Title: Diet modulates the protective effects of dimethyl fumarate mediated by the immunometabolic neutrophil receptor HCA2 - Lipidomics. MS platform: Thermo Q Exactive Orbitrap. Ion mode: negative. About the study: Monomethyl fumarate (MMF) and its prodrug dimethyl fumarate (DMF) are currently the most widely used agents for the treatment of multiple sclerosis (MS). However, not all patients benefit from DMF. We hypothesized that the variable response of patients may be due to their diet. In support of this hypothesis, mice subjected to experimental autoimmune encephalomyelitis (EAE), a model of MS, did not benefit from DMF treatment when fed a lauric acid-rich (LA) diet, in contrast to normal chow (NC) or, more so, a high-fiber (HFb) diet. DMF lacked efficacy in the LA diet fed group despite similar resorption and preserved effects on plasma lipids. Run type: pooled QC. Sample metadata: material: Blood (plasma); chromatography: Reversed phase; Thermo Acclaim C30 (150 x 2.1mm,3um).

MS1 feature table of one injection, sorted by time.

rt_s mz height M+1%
1938 997.8268 4.9e4 -
1942 1003.8321 3.9e4 -
1950 1046.7481 4.0e4 -
1965 1065.8137 4.2e4 -
1982 910.7724 3.9e4 -
1990 997.8288 4.3e4 -
1993 793.8395 4.1e4 -
1993 566.9012 4.0e4 -
2021 761.4943 5.2e4 -
2021 1114.7341 3.6e4 -
2026 676.3972 2.9e5 -
2026 686.4261 2.8e5 39
2026 571.8505 2.4e5 23
2026 352.8538 2.3e5 -
2026 714.4576 2.3e5 44
2026 704.4287 2.0e5 55
2026 648.3660 2.0e5 46
2026 557.8344 1.7e5 -
2026 658.3948 1.7e5 44
2026 366.8693 1.6e5 -
2026 742.4892 1.5e5 48
2026 585.8660 1.3e5 -
2026 770.5203 1.2e5 44
2026 760.4914 1.2e5 -
2026 678.3947 1.2e5 38
2026 420.8415 1.2e5 -
2026 434.8570 9.7e4 -
2026 700.4783 9.2e4 47
2026 366.9058 8.9e4 27
2026 551.7854 8.5e4 -
2026 483.7977 8.2e4 -
2026 428.0698 8.2e4 -
2026 553.8403 7.9e4 -
2026 668.3657 7.7e4 32
2026 798.5517 7.6e4 52
2026 826.5837 7.5e4 -
2026 670.7322 7.4e4 -
2026 537.7697 7.2e4 -
2026 469.7816 6.6e4 -
2026 762.4898 6.0e4 35
2026 756.5410 6.0e4 62
2026 690.4494 5.9e4 -
2026 624.8045 5.8e4 -
2026 581.8713 5.5e4 -
2026 656.7166 5.4e4 -
2026 672.4465 5.4e4 -
2026 640.3345 5.4e4 -
2026 565.8008 5.3e4 -
2026 672.4118 5.3e4 -
2026 684.7474 5.3e4 -
2026 380.8852 5.0e4 -
2026 599.8814 4.2e4 -
2026 854.6149 4.1e4 86
2026 528.8165 4.1e4 -
2026 465.7870 4.0e4 -
2026 662.4182 3.9e4 40
2026 688.7412 3.8e4 -
2026 882.6457 3.8e4 59
2026 707.8231 3.8e4 -
2026 633.7889 3.7e4 -
2026 1665.9578 3.6e4 -
2028 732.4602 1.5e5 59
2028 788.5227 8.0e4 59
2028 816.5539 6.0e4 71
2028 728.4735 4.9e4 -
2028 570.8340 4.9e4 -
2028 718.4809 4.3e4 64
2028 690.4137 3.8e4 -
2028 502.8454 3.8e4 -
2042 702.8764 3.8e4 -
2061 507.8763 4.0e4 -
2064 589.8797 5.4e4 -
2073 566.9016 3.5e4 -
2084 638.8224 5.3e4 -
2085 438.0987 9.5e4 -
2090 867.8571 3.8e4 -
2093 847.8144 5.4e4 -
2127 575.8642 4.6e4 -
2135 567.8559 6.4e4 -
2135 569.8547 5.0e4 -
2138 997.8263 3.6e4 -
2143 1003.8320 3.9e4 -
2170 725.8527 5.1e4 -
2172 827.5863 3.6e4 -
2186 488.8291 4.4e4 -
2195 779.8274 6.5e4 -
2201 643.8521 7.1e4 -
2201 503.8820 5.8e4 -
2202 928.8363 8.3e5 15
2202 1010.8393 4.4e5 18
2202 1078.8267 3.6e5 19
2202 1350.7762 2.0e5 29
2202 833.8623 1.8e5 -
2202 1404.7471 1.6e5 33
2202 1486.7512 1.5e5 -
2202 1418.7660 1.5e5 -
2202 1554.7390 1.2e5 -
2202 1092.8415 1.1e5 -
2202 1024.8572 1.0e5 -
2202 548.9422 7.4e4 -
2202 800.3695 6.1e4 -
2202 1228.8157 5.6e4 -
2206 738.8891 7.1e5 15
2206 806.8764 7.0e5 9
2206 996.8235 6.9e5 20
2206 602.9142 6.7e5 12
2206 670.9019 6.6e5 13
2206 874.8642 6.0e5 19
2206 534.9260 5.0e5 10
2206 452.9229 5.0e5 10
2206 1064.8110 5.0e5 20
2206 942.8519 4.8e5 20
2206 1132.7980 4.1e5 23
2206 1200.7863 3.6e5 26
2206 1146.8148 3.0e5 26
2206 1268.7733 2.6e5 -
2206 1030.8165 2.5e5 -
2206 1037.8246 2.4e5 -
2206 1214.8024 2.4e5 33
2206 901.8497 2.3e5 -
2206 969.8370 2.3e5 -
2206 1282.7902 2.2e5 -
2206 935.8446 2.1e5 -
2206 894.8412 2.0e5 -
2206 384.9352 2.0e5 -
2206 826.8543 2.0e5 -
2206 1003.8322 1.9e5 -
2206 1336.7605 1.9e5 37
2206 758.8666 1.9e5 -
2206 466.9381 1.8e5 -
2206 799.8692 1.7e5 -
2206 1044.8339 1.6e5 -
2206 962.8298 1.5e5 -
2206 1472.7353 1.5e5 -
2206 752.9046 1.5e5 -
2206 1207.7930 1.4e5 -
2206 731.8813 1.4e5 -
2206 1309.7738 1.4e5 -
2206 765.8745 1.4e5 -
2206 1241.7869 1.4e5 -
2206 1105.8133 1.4e5 -
2206 1302.7643 1.4e5 -
2206 820.8931 1.3e5 -
2206 888.8814 1.3e5 -
2206 1166.7919 1.3e5 -
2206 867.8561 1.3e5 -
2206 684.9175 1.1e5 -
2206 902.8383 1.0e5 -
2206 908.8584 9.8e4 -
2206 690.8793 9.6e4 -
2206 1370.7512 9.0e4 -
2206 697.8869 8.8e4 -
2206 997.3225 8.4e4 166
2206 1540.7237 8.1e4 -
2206 1038.8130 7.7e4 -
2206 963.3298 7.6e4 -
2206 532.0201 7.6e4 32
2206 1174.7906 7.1e4 -
2206 976.8476 7.1e4 -
2206 840.8712 7.1e4 -
2206 600.8541 6.8e4 -
2206 1140.8001 6.4e4 -
2206 668.8424 6.0e4 -
2206 736.8292 6.0e4 -
2206 1365.9759 5.9e4 -
2206 1160.8282 5.6e4 -
2206 1296.8017 5.5e4 -
2206 1052.8276 5.4e4 -
2206 1364.7895 5.4e4 -
2206 740.8502 5.2e4 -
2206 1119.8246 5.0e4 -
2206 398.9510 4.7e4 -
2206 682.8572 4.6e4 -
2206 1500.7528 4.0e4 -
2206 606.0397 3.8e4 -
2208 329.0305 2.5e5 -
2208 834.8493 9.3e4 -
2208 458.0017 9.3e4 -
2208 766.8614 8.9e4 -
2208 1034.8027 7.5e4 -
2208 980.8308 6.8e4 -
2208 918.8905 5.1e4 -
2209 762.8506 2.1e5 -
2209 830.8390 2.0e5 -
2209 626.8753 1.9e5 -
2209 694.8632 1.9e5 -
2209 898.8267 1.6e5 -
2209 558.8877 1.5e5 -
2209 966.8136 1.1e5 -
2209 383.9824 1.1e5 -
2209 1102.7912 6.1e4 -
2209 850.9032 6.0e4 -
2209 782.9156 4.5e4 -
2209 714.9284 4.1e4 -
2210 698.8745 8.9e4 -
2210 630.8872 8.1e4 -
2210 970.8276 5.2e4 -
2210 780.8773 4.9e4 -
2210 848.8663 4.6e4 -
2210 712.8906 4.4e4 -
